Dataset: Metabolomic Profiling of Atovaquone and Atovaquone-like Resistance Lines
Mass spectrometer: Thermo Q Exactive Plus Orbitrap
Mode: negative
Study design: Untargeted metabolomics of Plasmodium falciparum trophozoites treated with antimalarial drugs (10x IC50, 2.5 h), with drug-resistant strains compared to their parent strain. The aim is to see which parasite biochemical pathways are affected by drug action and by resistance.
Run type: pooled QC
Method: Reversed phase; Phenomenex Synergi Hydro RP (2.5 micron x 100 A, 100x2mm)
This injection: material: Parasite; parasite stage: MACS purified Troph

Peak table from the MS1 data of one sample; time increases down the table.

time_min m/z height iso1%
13.35 429.021 2.2e5 -
13.35 142.051 1.4e5 -
13.36 248.078 2.3e5 11
13.36 435.119 2.3e5 18
13.36 204.124 1.8e5 -
13.36 272.223 1.3e5 -
13.38 248.023 2.3e5 12
13.38 247.074 1.6e5 -
13.39 138.971 2.9e5 -
13.39 273.002 1.5e5 -
13.40 112.040 1.3e5 -
13.41 587.030 6.3e5 17
13.41 390.116 1.0e5 -
13.42 159.066 5.4e5 9
13.42 206.968 4.1e5 -
13.42 297.918 3.5e5 -
13.42 189.077 3.1e5 -
13.42 751.042 2.3e5 26
13.42 177.040 1.8e5 -
13.42 370.055 1.2e5 -
13.42 461.011 1.1e5 -
13.42 182.997 1.0e5 -
13.42 388.029 9.7e4 -
13.43 202.036 6.6e5 9
13.43 360.971 5.0e5 7
13.43 212.978 3.2e5 -
13.43 274.981 2.9e5 -
13.43 129.056 2.9e5 -
13.43 524.982 2.7e5 12
13.43 282.953 2.1e5 -
13.43 161.009 1.6e5 -
13.43 905.045 1.5e5 22
13.43 285.911 1.4e5 21
13.43 319.007 1.1e5 -
13.43 232.984 9.6e4 -
13.44 210.982 2.4e5 -
13.44 678.986 1.4e5 -
13.45 168.981 1.4e5 -
13.46 418.039 1.8e5 -
13.46 423.152 9.3e4 -
